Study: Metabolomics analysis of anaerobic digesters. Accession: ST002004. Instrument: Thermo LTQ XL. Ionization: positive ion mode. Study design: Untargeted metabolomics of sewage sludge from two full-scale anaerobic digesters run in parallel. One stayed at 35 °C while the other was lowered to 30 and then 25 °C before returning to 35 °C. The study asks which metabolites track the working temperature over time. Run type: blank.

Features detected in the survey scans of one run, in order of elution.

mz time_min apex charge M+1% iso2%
368.028 0.60 1.4e4 - - -
277.128 0.60 1.2e4 - - -
267.171 0.60 1.2e4 - - -
288.117 0.60 9.1e3 - - -
168.933 0.60 7.6e3 - - -
571.219 0.60 5.8e3 - - -
330.336 0.60 5.2e3 - - -
338.341 0.61 5.6e3 - - -
112.050 0.63 7.8e3 - - -
212.821 0.63 6.0e3 - - -
81.044 0.64 6.2e3 - - -
79.029 0.64 5.8e3 - - -
249.206 0.64 5.7e3 - - -
113.046 0.64 5.4e3 - - -
118.086 0.66 1.3e4 - - -
384.310 0.68 5.4e3 - - -
235.153 0.69 7.7e3 - - -
163.132 0.69 6.3e3 - - -
80.948 0.69 5.3e3 - - -
60.044 0.71 3.2e5 - - -
228.195 0.71 3.0e4 - - -
325.069 0.71 1.1e4 - - -
479.276 0.71 8.4e3 - - -
65.019 0.71 6.0e3 - - -
380.336 0.71 5.7e3 - - -
114.091 0.72 1.8e4 - - -
452.394 0.72 9.0e3 - - -
207.159 0.74 2.9e4 - - -
438.378 0.74 2.7e4 1 41 -
371.298 0.74 1.1e4 - - -
194.854 0.74 8.8e3 - - -
100.112 0.74 5.7e3 - - -
88.075 0.75 3.7e5 1 2 -
83.060 0.75 1.8e4 - - -
105.042 0.75 8.4e3 - - -
408.368 0.75 6.5e3 - - -
224.185 0.75 5.4e3 - - -
172.133 0.77 1.4e4 - - -
286.108 0.77 1.0e4 - - -
502.372 0.79 1.1e5 1 25 -
482.404 0.79 5.0e4 - - -
496.419 0.79 3.2e4 - - -
523.301 0.79 1.6e4 - - -
546.398 0.80 1.3e5 1 25 -
526.429 0.80 8.3e4 - - -
193.143 0.80 7.1e4 - - -
590.425 0.80 6.9e4 - - -
251.185 0.80 6.5e4 - - -
512.414 0.80 4.7e4 - - -
570.456 0.80 4.3e4 - - -
556.441 0.80 3.0e4 - - -
273.167 0.80 2.4e4 - - -
468.388 0.80 2.4e4 - - -
166.097 0.80 1.9e4 - - -
268.103 0.80 1.4e4 - - -
711.071 0.80 7.0e3 - - -
284.221 0.82 6.3e4 - - -
634.451 0.82 2.9e4 - - -
96.921 0.82 2.9e4 - - -
114.091 0.82 2.2e4 - - -
614.482 0.82 1.9e4 - - -
268.097 0.82 1.9e4 - - -
326.068 0.82 1.5e4 - - -
230.140 0.82 1.2e4 - - -
105.042 0.82 9.4e3 - - -
194.717 0.82 5.4e3 - - -
158.012 0.82 5.1e3 - - -
118.086 0.83 7.5e4 - - -
140.001 0.83 4.8e4 - - -
246.206 0.83 3.8e4 - - -
300.289 0.83 7.3e3 - - -
370.331 0.83 7.1e3 - - -
178.125 0.83 7.0e3 - - -
288.253 0.83 6.1e3 - - -
204.141 0.83 5.0e3 - - -
123.091 0.85 2.3e5 - - -
290.268 0.85 5.4e4 - - -
176.139 0.85 3.9e4 - - -
181.028 0.85 3.0e4 - - -
200.023 0.85 2.4e4 - - -
117.113 0.85 2.0e4 - - -
170.128 0.85 1.2e4 - - -
153.089 0.85 9.1e3 - - -
213.113 0.85 8.9e3 - - -
231.120 0.85 8.6e3 - - -
95.060 0.85 6.8e3 - - -
82.970 0.85 6.0e3 - - -
164.105 0.85 5.7e3 - - -
60.044 0.86 3.4e5 - - -
101.070 0.86 1.3e5 - - -
274.273 0.86 4.4e4 1 17 -
164.115 0.86 7.0e3 - - -
304.299 0.86 6.7e3 - - -
411.321 0.86 6.6e3 - - -
66.150 0.86 5.6e3 - - -
242.284 0.88 2.7e5 1 12 -
358.367 0.88 5.2e4 1 33 -
356.351 0.88 3.6e4 1 26 -
124.086 0.88 2.6e4 - - -
146.094 0.88 8.8e3 - - -
